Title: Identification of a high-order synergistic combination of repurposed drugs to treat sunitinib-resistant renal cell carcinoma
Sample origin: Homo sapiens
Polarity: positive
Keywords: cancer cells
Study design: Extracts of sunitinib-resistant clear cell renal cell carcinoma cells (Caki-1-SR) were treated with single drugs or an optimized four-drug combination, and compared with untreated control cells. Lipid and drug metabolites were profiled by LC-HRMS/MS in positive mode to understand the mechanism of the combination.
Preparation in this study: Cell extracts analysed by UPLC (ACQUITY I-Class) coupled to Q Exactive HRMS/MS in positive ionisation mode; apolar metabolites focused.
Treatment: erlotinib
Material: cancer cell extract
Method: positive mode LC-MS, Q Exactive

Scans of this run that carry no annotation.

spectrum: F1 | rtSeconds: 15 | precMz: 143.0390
mz                 Relative intensity
84.960             999
120.023            339
102.970            178
79.018             128
97.007             77
88.023             66
120.980            52
56.965             46
END

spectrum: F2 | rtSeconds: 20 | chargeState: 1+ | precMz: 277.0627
mz                 Relative intensity
277.059            999
248.939            102
244.936            63
262.946            58
84.960             42
158.927            41
80.948             37
156.934            35
236.949            35
204.932            33
230.928            26
234.953            26
202.954            25
128.018            25
235.948            23
176.938            22
241.142            21
258.923            20
177.049            19
END

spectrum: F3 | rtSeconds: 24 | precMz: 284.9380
mz                 Relative intensity
239.105            999
240.108            225
284.936            111
84.960             65
266.927            62
244.934            56
268.910            48
238.954            46
131.117            46
215.243            42
END

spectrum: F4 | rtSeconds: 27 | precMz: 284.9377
mz                 Relative intensity
239.105            999
284.936            290
240.107            190
266.928            93
84.960             92
66.912             65
END

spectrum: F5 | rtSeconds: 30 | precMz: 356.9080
mz                 Relative intensity
90.977             999
288.921            554
220.934            480
320.859            70
328.894            64
207.069            61
315.884            56
52.967             42
END

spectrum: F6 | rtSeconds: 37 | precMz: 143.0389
mz                 Relative intensity
84.960             999
79.018             336
120.023            263
88.023             177
102.970            165
56.965             66
97.007             56
70.013             54
120.980            47
END

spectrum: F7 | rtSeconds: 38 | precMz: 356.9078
mz                 Relative intensity
90.977             999
288.920            525
220.933            477
338.870            70
320.860            67
103.044            52
66.046             34
END

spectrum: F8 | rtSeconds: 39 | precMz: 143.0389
mz                 Relative intensity
84.960             999
79.018             346
120.023            277
88.023             199
102.970            170
56.965             76
97.007             63
70.013             54
120.980            51
END

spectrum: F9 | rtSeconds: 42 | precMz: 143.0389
mz                 Relative intensity
84.960             999
79.018             478
120.023            300
88.023             270
102.970            165
56.965             92
70.013             74
97.007             66
120.980            48
END

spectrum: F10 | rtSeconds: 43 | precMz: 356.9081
mz                 Relative intensity
90.977             999
288.921            496
220.934            458
328.893            48
175.789            42
301.374            42
201.201            39
68.011             35
END

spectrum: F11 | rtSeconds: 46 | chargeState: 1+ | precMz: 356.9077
mz                 Relative intensity
90.977             999
288.920            472
220.933            403
338.867            48
318.740            42
320.860            42
237.122            37
138.831            36
74.923             36
END

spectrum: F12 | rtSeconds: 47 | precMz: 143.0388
mz                 Relative intensity
84.960             999
79.018             791
88.023             430
120.023            353
102.970            175
70.013             126
56.965             124
97.007             76
120.980            51
END

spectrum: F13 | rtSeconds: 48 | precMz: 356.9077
mz                 Relative intensity
90.977             999
288.920            525
220.934            466
328.890            49
338.869            37
END

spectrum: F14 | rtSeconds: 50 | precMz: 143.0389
mz                 Relative intensity
84.960             999
79.018             867
88.023             481
120.023            355
102.970            173
56.965             144
70.013             137
97.007             71
120.980            48
END

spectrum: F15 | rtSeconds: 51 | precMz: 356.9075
mz                 Relative intensity
90.977             999
288.920            524
220.934            340
320.857            54
328.890            48
315.881            38
350.051            37
289.151            34
END

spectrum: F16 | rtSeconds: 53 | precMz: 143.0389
mz                 Relative intensity
79.018             999
84.960             956
88.023             535
120.023            372
102.970            168
70.013             154
56.965             152
97.007             77
120.980            48
END

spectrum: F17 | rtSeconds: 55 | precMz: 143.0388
mz                 Relative intensity
79.018             999
84.960             795
88.023             511
120.023            330
70.013             161
56.965             144
102.970            139
97.007             70
120.980            43
END

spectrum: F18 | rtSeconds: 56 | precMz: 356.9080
mz                 Relative intensity
90.977             999
288.920            431
220.933            403
328.892            53
320.858            49
338.866            42
71.040             39
END

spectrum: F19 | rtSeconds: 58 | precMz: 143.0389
mz                 Relative intensity
79.018             999
84.960             817
88.023             516
120.023            325
70.013             162
56.965             146
102.970            139
97.007             62
120.980            38
END

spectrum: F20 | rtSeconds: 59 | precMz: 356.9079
mz                 Relative intensity
90.977             999
288.920            521
220.934            435
328.889            47
320.860            42
310.904            38
328.198            34
250.170            31
265.315            30
END

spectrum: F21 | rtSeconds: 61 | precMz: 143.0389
mz                 Relative intensity
79.018             999
84.960             618
88.023             520
120.023            281
70.013             152
56.965             140
102.970            112
97.007             54
120.980            33
END

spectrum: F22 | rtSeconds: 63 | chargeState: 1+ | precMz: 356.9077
mz                 Relative intensity
90.977             999
288.921            518
220.933            499
338.868            55
320.857            51
END

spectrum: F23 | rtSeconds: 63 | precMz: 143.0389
mz                 Relative intensity
79.018             999
88.023             640
84.960             493
120.023            216
56.965             129
70.013             125
102.970            77
97.007             45
97.028             31
END

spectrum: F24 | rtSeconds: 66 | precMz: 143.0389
mz                 Relative intensity
79.018             999
88.023             594
84.960             411
120.023            200
56.965             124
70.013             120
102.970            72
97.007             42
END

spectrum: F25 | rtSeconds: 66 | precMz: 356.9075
mz                 Relative intensity
90.977             999
288.920            525
220.933            412
338.869            40
328.894            40
310.911            39
93.957             31
END

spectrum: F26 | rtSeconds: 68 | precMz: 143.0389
mz                 Relative intensity
79.018             999
88.023             614
84.960             375
120.023            183
56.965             130
70.013             130
102.970            66
97.007             37
END

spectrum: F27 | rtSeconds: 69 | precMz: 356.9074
mz                 Relative intensity
90.977             999
288.921            593
220.933            446
328.893            63
338.869            46
323.215            35
66.968             31
84.099             30
END

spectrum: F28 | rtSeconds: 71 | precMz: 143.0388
mz                 Relative intensity
79.018             999
88.023             513
84.960             415
120.023            214
70.013             151
56.965             129
102.970            73
97.007             44
END

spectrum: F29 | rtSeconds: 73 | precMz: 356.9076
mz                 Relative intensity
90.977             999
288.920            477
220.933            360
181.073            72
338.869            47
328.892            47
314.317            38
256.724            34
END

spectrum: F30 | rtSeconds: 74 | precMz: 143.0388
mz                 Relative intensity
79.018             999
88.023             508
84.960             416
120.023            213
70.013             149
56.965             140
102.970            68
97.007             45
END

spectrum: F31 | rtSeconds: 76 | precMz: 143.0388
mz                 Relative intensity
79.018             999
88.023             508
84.960             350
120.023            198
70.013             159
56.965             133
102.970            64
97.007             39
END

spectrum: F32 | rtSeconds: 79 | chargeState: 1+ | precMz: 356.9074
mz                 Relative intensity
90.976             999
288.920            502
220.933            480
288.949            44
320.858            40
240.029            38
262.258            31
END

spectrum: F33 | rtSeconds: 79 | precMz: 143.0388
mz                 Relative intensity
79.018             999
88.023             492
84.960             362
120.023            193
70.013             157
56.965             131
102.970            59
97.007             40
END

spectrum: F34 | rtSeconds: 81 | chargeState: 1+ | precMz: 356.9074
mz                 Relative intensity
90.977             999
288.921            515
220.933            390
328.892            54
198.148            39
338.868            38
225.114            38
252.764            34
END

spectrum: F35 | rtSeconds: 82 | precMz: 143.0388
mz                 Relative intensity
79.018             999
88.023             479
84.960             324
120.023            166
70.013             153
56.965             134
102.970            55
97.007             36
END

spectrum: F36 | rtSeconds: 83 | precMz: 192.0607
mz                 Relative intensity
128.019            999
146.029            320
100.024            126
110.008            102
105.003            70
118.034            67
86.993             65
82.014             57
151.035            41
68.982             32
END

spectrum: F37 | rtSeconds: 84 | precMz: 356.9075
mz                 Relative intensity
90.977             999
288.920            453
220.933            426
328.890            51
114.091            37
END

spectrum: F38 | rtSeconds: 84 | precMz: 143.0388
mz                 Relative intensity
79.018             999
88.023             499
84.960             286
120.023            169
70.013             164
56.965             133
102.970            49
97.007             38
END

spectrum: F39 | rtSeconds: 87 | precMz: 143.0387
mz                 Relative intensity
79.018             999
88.023             475
84.960             257
120.023            154
70.013             152
56.965             123
102.970            47
97.007             33
END

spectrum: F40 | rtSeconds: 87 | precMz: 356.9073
mz                 Relative intensity
90.976             999
288.921            479
220.934            414
114.091            61
306.909            61
323.117            34
338.867            34
71.961             32
134.085            30
END

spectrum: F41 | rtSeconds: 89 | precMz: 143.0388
mz                 Relative intensity
79.018             999
88.023             471
84.960             259
70.013             158
120.023            147
56.965             130
102.970            43
97.007             30
END

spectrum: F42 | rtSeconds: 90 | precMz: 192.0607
mz                 Relative intensity
128.019            999
146.029            323
100.024            147
110.008            107
105.003            70
82.014             64
86.993             61
118.034            56
68.982             41
151.035            35
END

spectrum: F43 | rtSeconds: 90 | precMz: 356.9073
mz                 Relative intensity
90.976             999
288.920            635
220.934            561
114.091            102
198.149            66
328.892            61
320.860            41
194.969            36
238.843            35
124.964            33
END

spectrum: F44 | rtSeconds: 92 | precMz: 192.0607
mz                 Relative intensity
128.019            999
146.029            333
100.024            158
110.008            95
86.993             75
118.034            67
105.003            66
82.014             52
68.982             40
151.035            35
END

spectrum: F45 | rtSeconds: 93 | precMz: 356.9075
mz                 Relative intensity
90.977             999
288.920            447
220.933            385
338.870            42
328.895            38
299.222            33
169.892            32
118.871            31
264.003            31
END

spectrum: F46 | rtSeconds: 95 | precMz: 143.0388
mz                 Relative intensity
79.018             999
88.023             476
84.960             218
70.013             161
120.023            134
56.965             131
102.970            38
END

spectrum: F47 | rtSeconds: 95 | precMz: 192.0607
mz                 Relative intensity
128.019            999
146.029            342
100.024            161
110.008            99
86.993             76
82.014             74
105.003            67
118.034            55
68.982             41
151.035            41
END

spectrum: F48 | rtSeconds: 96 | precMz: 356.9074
mz                 Relative intensity
90.977             999
288.921            574
220.933            488
328.894            46
288.953            36
338.867            33
END

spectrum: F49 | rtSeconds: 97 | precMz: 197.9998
mz                 Relative intensity
174.984            999
198.000            331
125.002            104
158.002            45
106.992            44
156.974            44
176.012            32
END

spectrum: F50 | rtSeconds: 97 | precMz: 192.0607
mz                 Relative intensity
128.019            999
146.029            310
100.024            141
110.008            100
86.993             71
105.003            66
82.014             60
118.034            56
151.034            39
68.982             38
END

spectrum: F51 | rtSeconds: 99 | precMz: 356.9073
mz                 Relative intensity
90.977             999
288.921            589
220.933            450
114.091            43
320.861            43
END

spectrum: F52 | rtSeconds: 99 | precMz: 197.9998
mz                 Relative intensity
174.984            999
198.000            376
125.002            110
156.974            58
106.991            53
176.013            45
158.002            38
END

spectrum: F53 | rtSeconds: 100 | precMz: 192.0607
mz                 Relative intensity
128.019            999
146.029            333
100.024            158
110.008            99
86.993             75
82.014             71
118.034            68
105.003            64
68.982             44
151.035            32
END

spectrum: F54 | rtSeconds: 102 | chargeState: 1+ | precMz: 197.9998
mz                 Relative intensity
174.984            999
198.000            376
125.002            123
156.974            58
158.002            48
176.012            45
106.991            44
END

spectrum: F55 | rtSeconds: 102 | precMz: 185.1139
mz                 Relative intensity
84.960             999
102.970            168
143.996            167
125.986            80
185.114            59
120.980            48
162.007            40
END

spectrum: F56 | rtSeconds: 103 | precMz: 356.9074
mz                 Relative intensity
90.977             999
288.920            431
220.933            375
114.091            156
210.148            94
100.112            70
347.741            56
182.153            49
89.060             45
328.892            37
238.940            36
227.173            36
292.711            36
111.044            35
273.039            31
287.885            31
147.905            30
END

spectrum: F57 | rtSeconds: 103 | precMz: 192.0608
mz                 Relative intensity
128.019            999
146.029            314
100.024            150
110.008            106
86.993             70
105.003            61
118.034            61
82.014             60
151.035            37
68.982             36
END

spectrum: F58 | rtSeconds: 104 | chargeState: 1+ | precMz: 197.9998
mz                 Relative intensity
174.984            999
198.000            327
125.002            107
156.974            51
106.992            50
176.012            42
158.002            37
END

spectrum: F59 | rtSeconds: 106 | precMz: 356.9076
mz                 Relative intensity
90.977             999
288.920            507
220.933            450
114.091            92
328.891            62
100.112            34
197.776            33
74.986             31
END

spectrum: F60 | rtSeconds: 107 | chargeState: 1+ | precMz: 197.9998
mz                 Relative intensity
174.984            999
198.000            338
125.002            132
106.992            66
156.974            63
158.002            44
176.012            36
END

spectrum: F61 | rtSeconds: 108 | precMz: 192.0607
mz                 Relative intensity
128.019            999
146.029            333
100.024            143
110.008            99
86.993             73
105.003            73
118.034            60
82.014             52
151.034            42
68.982             39
END

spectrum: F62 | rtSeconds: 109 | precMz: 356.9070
mz                 Relative intensity
90.977             999
288.921            511
220.933            429
114.091            50
328.890            50
316.210            31
END

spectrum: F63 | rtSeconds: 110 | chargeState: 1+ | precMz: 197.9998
mz                 Relative intensity
174.984            999
198.000            382
125.002            126
176.012            65
106.992            56
156.974            52
158.002            42
END
